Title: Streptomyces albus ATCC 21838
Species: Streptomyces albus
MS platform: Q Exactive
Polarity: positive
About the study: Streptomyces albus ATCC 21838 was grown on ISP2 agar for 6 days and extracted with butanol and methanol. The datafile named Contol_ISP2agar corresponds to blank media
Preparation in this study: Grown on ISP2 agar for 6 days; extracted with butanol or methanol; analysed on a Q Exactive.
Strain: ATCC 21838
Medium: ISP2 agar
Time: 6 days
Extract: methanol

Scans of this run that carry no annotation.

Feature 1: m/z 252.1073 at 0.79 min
|mass|I(rel)|
|---|---|
|229.0912|100|
|173.0287|96|
|116.9664|95|
|171.0130|22|
|187.0442|19|
|227.0756|19|
|130.9818|12|
|209.0649|7|
|199.0443|7|
|98.9558|6|
|195.0494|6|
|185.0285|6|
|142.9819|5|
|155.0181|5|
|80.9456|5|
|86.0969|5|
|225.0596|4|
|129.1022|3|
|136.0618|3|
|84.0813|3|
|213.0602|3|
|156.9974|3|

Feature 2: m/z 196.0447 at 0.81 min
|mass|I(rel)|
|---|---|
|116.9664|100|
|173.0287|38|
|139.9821|12|
|98.9560|8|
|171.0130|6|
|80.9456|5|
|130.9819|4|
|153.9979|3|
|196.0447|2|

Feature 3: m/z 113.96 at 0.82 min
|mass|I(rel)|
|---|---|
|90.9482|100|
|113.9639|60|
|91.0576|8|
|108.9585|6|
|86.0605|5|
|96.0812|4|

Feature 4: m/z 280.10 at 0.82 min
|mass|I(rel)|
|---|---|
|144.9611|100|
|201.0236|24|
|116.9664|21|
|126.9507|10|
|257.0864|7|

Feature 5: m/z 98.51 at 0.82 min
|mass|I(rel)|
|---|---|
|87.0046|100|
|96.0097|5|
|80.9453|3|
|90.9479|3|

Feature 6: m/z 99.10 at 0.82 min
|mass|I(rel)|
|---|---|
|81.0704|100|
|87.0045|91|
|88.0047|60|
|80.9455|31|
|97.0097|15|
|90.9482|10|
|96.0096|3|

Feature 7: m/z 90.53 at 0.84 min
|mass|I(rel)|
|---|---|
|88.0047|100|
|88.0236|29|
|84.9462|7|
|87.0045|5|
|83.1068|4|

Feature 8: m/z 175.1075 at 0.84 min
|mass|I(rel)|
|---|---|
|86.0970|100|
|132.1020|31|
|129.1024|29|
|116.0710|4|
|130.0321|3|
|88.0220|2|

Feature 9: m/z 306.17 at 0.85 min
|mass|I(rel)|
|---|---|
|283.1584|100|
|227.0959|58|
|171.0334|55|
|241.1113|29|
|114.9711|24|
|281.1424|17|
|225.0804|16|
|249.1164|13|
|209.0854|12|
|185.0489|12|
|169.0180|11|
|207.0697|11|
|128.9866|6|
|183.0339|6|
|279.1276|5|
|239.0961|5|
|253.1119|4|
|86.0971|4|
|197.0490|4|
|199.0651|3|
|140.9869|3|

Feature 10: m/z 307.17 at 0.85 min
|mass|I(rel)|
|---|---|
|284.1581|100|
|228.0952|65|
|172.0325|50|
|242.1108|27|
|115.9702|21|
|250.1163|18|
|282.1419|16|
|226.0799|15|
|208.0687|14|
|210.0848|12|
|170.0171|11|
|186.0487|10|
|194.9439|9|
|254.1110|6|
|171.0337|6|
|280.1265|6|
|184.0330|5|
|227.0960|5|
|200.0637|5|
|240.0950|5|
|206.0542|4|
|129.9856|4|

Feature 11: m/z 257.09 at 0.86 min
|mass|I(rel)|
|---|---|
|144.9611|100|
|116.9664|24|
|140.0683|18|
|201.0237|17|
|126.9506|11|
|257.0878|4|
|86.0971|4|

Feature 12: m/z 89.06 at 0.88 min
|mass|I(rel)|
|---|---|
|87.0046|100|

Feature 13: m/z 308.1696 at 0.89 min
|mass|I(rel)|
|---|---|
|285.1537|100|
|229.0912|74|
|173.0287|60|
|243.1069|29|
|116.9664|27|
|251.1117|18|
|227.0755|17|
|283.1380|17|
|209.0651|14|
|211.0805|13|
|187.0443|13|
|171.0130|12|
|241.0912|6|
|185.0287|6|
|255.1069|6|
|281.1221|6|
|130.9820|5|
|199.0442|5|
|201.0598|4|
|142.9818|3|
|225.0604|2|
|98.9557|2|

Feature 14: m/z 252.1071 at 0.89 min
|mass|I(rel)|
|---|---|
|229.0913|100|
|173.0288|94|
|116.9664|90|
|171.0131|22|
|187.0444|20|
|227.0758|17|
|130.9819|12|
|98.9559|9|
|209.0649|8|
|80.9456|7|
|185.0289|6|
|195.0494|6|
|199.0441|5|
|142.9818|4|
|155.0179|4|
|225.0608|4|
|136.0618|3|
|213.0602|2|
|156.9972|2|
|207.0488|2|
|144.9975|2|

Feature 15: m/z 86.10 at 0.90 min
|mass|I(rel)|
|---|---|
|86.0606|100|
|86.0969|79|
|86.0322|12|
|86.0069|4|
|85.9633|4|

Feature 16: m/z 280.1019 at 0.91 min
|mass|I(rel)|
|---|---|
|144.9610|100|
|201.0236|24|
|116.9664|22|
|126.9506|10|
|257.0862|6|

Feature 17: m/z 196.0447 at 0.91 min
|mass|I(rel)|
|---|---|
|116.9664|100|
|173.0287|38|
|139.9821|12|
|98.9559|8|
|171.0130|6|
|80.9456|5|
|153.9977|4|
|130.9819|4|

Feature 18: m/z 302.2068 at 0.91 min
|mass|I(rel)|
|---|---|
|143.1178|100|
|86.0970|28|
|126.0914|23|
|157.1332|19|
|130.0649|18|
|171.1126|17|
|84.0813|11|
|132.1023|5|
|203.1386|4|
|129.1022|3|
|185.1278|3|
|256.2027|3|
|128.1054|3|
|204.9276|3|

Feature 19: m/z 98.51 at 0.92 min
|mass|I(rel)|
|---|---|
|87.0045|100|
|90.9481|5|
|96.0097|4|
|81.0704|4|
|80.9456|4|

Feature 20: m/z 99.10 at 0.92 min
|mass|I(rel)|
|---|---|
|81.0704|100|
|87.0045|94|
|88.0047|57|
|80.9456|21|
|97.0100|16|
|90.9482|14|
|81.0342|2|

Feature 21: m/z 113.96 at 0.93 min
|mass|I(rel)|
|---|---|
|90.9482|100|
|113.9639|53|
|108.9586|7|
|91.0578|5|
|96.0814|5|
|86.0607|3|

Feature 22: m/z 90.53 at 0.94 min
|mass|I(rel)|
|---|---|
|88.0048|100|
|88.0237|32|
|87.5059|14|
|85.5321|5|

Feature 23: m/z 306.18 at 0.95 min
|mass|I(rel)|
|---|---|
|283.1585|100|
|227.0959|66|
|171.0334|55|
|241.1116|28|
|114.9712|26|
|281.1429|19|
|249.1168|19|
|225.0801|15|
|207.0703|14|
|209.0848|11|
|185.0496|11|
|169.0175|10|
|128.9867|7|
|197.0488|5|
|279.1270|5|
|183.0338|5|
|253.1117|5|
|239.0957|4|
|199.0653|2|
|188.0705|2|
|96.9610|2|
|261.1169|2|

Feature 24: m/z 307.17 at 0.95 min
|mass|I(rel)|
|---|---|
|284.1581|100|
|228.0953|61|
|172.0326|56|
|242.1110|28|
|282.1415|19|
|115.9702|18|
|226.0798|16|
|250.1165|15|
|194.9437|15|
|208.0691|12|
|170.0170|11|
|210.0835|10|
|186.0479|10|
|171.0333|8|
|280.1268|8|
|254.1116|7|
|227.0961|6|
|184.0327|6|
|198.0479|3|
|129.9855|3|
|141.9853|3|
|86.0607|3|

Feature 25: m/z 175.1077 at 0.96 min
|mass|I(rel)|
|---|---|
|86.0970|100|
|129.1023|26|
|132.1019|26|
|130.0320|6|
|88.0221|5|
|132.9582|3|
|116.0708|3|

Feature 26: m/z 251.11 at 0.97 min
|mass|I(rel)|
|---|---|
|228.0953|100|
|115.9702|92|
|172.0325|91|
|170.0171|21|
|226.0796|20|
|186.0482|18|
|129.9857|11|
|152.0466|10|
|114.9711|8|
|171.0333|7|
|194.0534|7|
|194.9432|6|
|208.0696|6|
|198.0483|5|
|184.0328|3|
|97.9599|3|
|224.0625|2|
|154.0219|2|
|137.0459|2|
|144.0012|2|
|227.0957|2|
|141.9861|2|

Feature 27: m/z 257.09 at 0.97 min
|mass|I(rel)|
|---|---|
|144.9610|100|
|140.0682|25|
|116.9664|24|
|201.0235|18|
|126.9505|8|
|257.0862|2|

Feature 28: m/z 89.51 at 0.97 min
|mass|I(rel)|
|---|---|
|87.0045|100|
|87.5058|2|

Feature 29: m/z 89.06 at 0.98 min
|mass|I(rel)|
|---|---|
|87.0046|100|
|89.0603|3|

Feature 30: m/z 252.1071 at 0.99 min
|mass|I(rel)|
|---|---|
|229.0912|100|
|173.0287|94|
|116.9664|84|
|171.0130|22|
|187.0443|21|
|227.0755|16|
|130.9819|12|
|98.9559|9|
|209.0651|9|
|195.0492|6|
|80.9455|6|
|185.0289|6|
|199.0445|5|
|142.9819|4|
|155.0177|4|
|225.0596|3|
|156.9978|3|
|144.9977|2|
|136.0616|2|

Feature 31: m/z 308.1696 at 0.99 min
|mass|I(rel)|
|---|---|
|285.1536|100|
|229.0912|68|
|173.0286|58|
|243.1068|29|
|116.9663|23|
|283.1381|17|
|251.1118|17|
|227.0754|17|
|209.0650|15|
|211.0804|14|
|171.0130|12|
|187.0443|12|
|281.1222|8|
|255.1065|6|
|185.0283|6|
|130.9818|6|
|241.0910|5|
|199.0441|4|
|201.0598|4|
|142.9817|4|
|263.1122|3|
|207.0491|3|

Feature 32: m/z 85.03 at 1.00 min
|mass|I(rel)|
|---|---|
|84.9603|100|
|85.0290|92|
|85.0654|10|
|85.0516|5|

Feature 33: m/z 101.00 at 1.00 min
|mass|I(rel)|
|---|---|
|83.0497|100|
|89.0024|21|
|98.0075|13|
|82.9424|4|
|90.0013|3|
|82.0118|2|

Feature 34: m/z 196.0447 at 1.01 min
|mass|I(rel)|
|---|---|
|116.9664|100|
|173.0288|37|
|139.9822|11|
|98.9560|9|
|80.9456|6|
|171.0131|5|
|153.9978|4|
|130.9820|4|
|196.0448|2|

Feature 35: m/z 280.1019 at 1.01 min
|mass|I(rel)|
|---|---|
|144.9611|100|
|201.0235|24|
|116.9664|22|
|126.9506|10|
|257.0861|7|

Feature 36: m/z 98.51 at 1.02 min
|mass|I(rel)|
|---|---|
|87.0046|100|
|81.0705|8|
|80.9455|4|
|96.0098|3|
|90.9482|3|
|89.9149|2|

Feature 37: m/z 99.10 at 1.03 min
|mass|I(rel)|
|---|---|
|81.0704|100|
|87.0046|99|
|88.0047|66|
|80.9456|58|
|97.0099|21|
|90.9481|15|
|96.0096|3|

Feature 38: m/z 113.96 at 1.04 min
|mass|I(rel)|
|---|---|
|90.9481|100|
|113.9639|57|
|91.0578|6|
|108.9584|5|
|96.0811|4|

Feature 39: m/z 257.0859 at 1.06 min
|mass|I(rel)|
|---|---|
|144.9611|100|
|140.0682|41|
|116.9665|25|
|201.0237|15|
|126.9507|8|
|200.9189|3|
|257.0854|3|
|228.9136|2|

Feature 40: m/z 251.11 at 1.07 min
|mass|I(rel)|
|---|---|
|228.0952|100|
|172.0326|96|
|115.9702|81|
|226.0801|25|
|170.0171|22|
|186.0482|21|
|152.0472|16|
|194.9424|15|
|114.9711|13|
|129.9856|13|
|208.0691|7|
|184.0327|5|
|137.0459|4|
|171.0330|4|
|198.0490|4|
|97.9601|4|
|156.0011|3|
|141.9861|3|
|194.0525|3|
|209.9555|2|
|172.2045|2|
|206.0519|2|

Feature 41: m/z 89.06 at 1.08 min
|mass|I(rel)|
|---|---|
|87.0046|100|

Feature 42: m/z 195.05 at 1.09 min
|mass|I(rel)|
|---|---|
|115.9702|100|
|172.0325|36|
|177.1636|13|
|138.9859|9|
|114.9712|9|
|138.0660|7|
|97.9598|6|
|170.0166|6|
|153.0014|4|
|121.1009|4|
|95.0859|4|
|129.9856|4|
|163.0756|3|
|195.0490|2|

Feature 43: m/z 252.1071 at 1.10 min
|mass|I(rel)|
|---|---|
|229.0912|100|
|173.0287|94|
|116.9664|94|
|171.0130|23|
|187.0443|21|
|227.0756|18|
|130.9818|13|
|98.9560|8|
|199.0443|8|
|209.0650|8|
|185.0285|7|
|195.0493|6|
|80.9456|6|
|142.9816|4|
|155.0175|4|
|225.0602|3|
|156.9975|3|
|144.9972|2|
|213.0596|2|
|207.0495|2|

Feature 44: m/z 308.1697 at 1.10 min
|mass|I(rel)|
|---|---|
|285.1537|100|
|229.0912|67|
|173.0287|58|
|243.1068|27|
|116.9663|26|
|283.1383|18|
|251.1121|18|
|209.0651|16|
|227.0756|15|
|187.0446|14|
|171.0129|13|
|211.0806|10|
|281.1228|7|
|255.1068|6|
|185.0287|5|
|241.0919|5|
|130.9823|4|
|201.0611|4|
|199.0453|4|
|142.9823|4|
|263.1122|3|
|207.0498|3|

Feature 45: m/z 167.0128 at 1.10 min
|mass|I(rel)|
|---|---|
|84.9602|100|
|149.0232|33|
|121.0840|21|
|149.0708|8|
|143.9751|8|
|125.9862|8|
|102.9707|7|
|143.9658|6|
|115.9703|4|
|121.1012|3|
|149.1321|3|
|107.0857|3|
|111.0438|2|
|143.9975|2|
|149.0962|2|
|120.0803|2|
|109.0651|2|

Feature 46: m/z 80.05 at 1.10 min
|mass|I(rel)|
|---|---|
|80.0500|100|
|80.0252|32|
|80.0211|13|

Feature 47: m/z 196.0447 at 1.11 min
|mass|I(rel)|
|---|---|
|116.9664|100|
|173.0288|40|
|98.9560|12|
|139.9821|12|
|80.9456|7|
|171.0131|6|
|130.9819|4|
|153.9978|4|
|196.0447|3|

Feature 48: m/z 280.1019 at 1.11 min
|mass|I(rel)|
|---|---|
|144.9610|100|
|201.0235|25|
|116.9664|21|
|126.9506|10|
|257.0861|6|
|149.0235|4|
|150.0265|4|
|200.9184|3|
|228.9131|2|

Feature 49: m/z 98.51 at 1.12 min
|mass|I(rel)|
|---|---|
|87.0045|100|
|80.9454|15|
|96.0098|9|
|90.9482|5|
|81.0707|3|

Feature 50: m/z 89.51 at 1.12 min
|mass|I(rel)|
|---|---|
|87.0045|100|
|87.5059|2|

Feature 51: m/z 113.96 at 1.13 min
|mass|I(rel)|
|---|---|
|90.9482|100|
|113.9639|57|
|108.9586|7|
|91.0578|5|
|96.0812|4|
|86.0604|3|

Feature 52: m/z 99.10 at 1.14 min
|mass|I(rel)|
|---|---|
|87.0045|100|
|81.0704|82|
|80.9456|58|
|88.0047|57|
|97.0100|20|
|90.9482|14|

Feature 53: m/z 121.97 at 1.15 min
|mass|I(rel)|
|---|---|
|116.9664|100|
|80.9456|93|
|98.9560|21|

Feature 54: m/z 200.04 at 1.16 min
|mass|I(rel)|
|---|---|
|194.9434|100|
|176.9331|17|
|143.9746|17|
|98.9757|13|
|128.9508|11|
|85.0289|10|
|158.9962|9|
|119.0178|5|
|152.0232|5|
|170.9960|5|
|176.9815|4|
|97.0287|4|
|127.0389|4|
|140.0229|4|
|115.9703|4|
|118.9628|3|
|84.9600|3|
|131.0172|3|
|146.0238|3|
|143.0179|3|
|116.9864|3|
|141.9785|3|

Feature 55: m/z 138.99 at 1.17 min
|mass|I(rel)|
|---|---|
|115.9702|100|
|121.0286|29|
|97.9598|14|
|116.9724|7|
|83.0497|4|
|114.9712|4|
|93.0703|4|
|95.0495|3|
|128.9508|3|
|95.0859|3|
|113.9639|3|

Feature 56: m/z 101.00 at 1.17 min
|mass|I(rel)|
|---|---|
|83.0497|100|
|89.0025|25|
|82.9424|9|
|98.0078|8|

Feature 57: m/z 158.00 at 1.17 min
|mass|I(rel)|
|---|---|
|125.0026|100|
|106.9922|89|
|97.0079|29|
|102.0917|20|
|111.9688|6|
|158.0027|4|

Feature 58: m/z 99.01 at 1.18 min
|mass|I(rel)|
|---|---|
|87.0045|100|
|81.0704|47|
|80.9456|32|
|88.0047|24|
|90.9481|11|
|97.0099|6|
|96.0095|5|

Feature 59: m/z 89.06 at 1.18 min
|mass|I(rel)|
|---|---|
|87.0046|100|

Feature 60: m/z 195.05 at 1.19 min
|mass|I(rel)|
|---|---|
|115.9702|100|
|172.0325|37|
|177.1638|17|
|138.0663|9|
|138.9857|9|
|97.9598|8|
|163.0751|7|
|114.9710|7|
|170.0168|6|
|121.1015|5|
|129.9858|4|
|95.0859|3|
|153.0016|3|
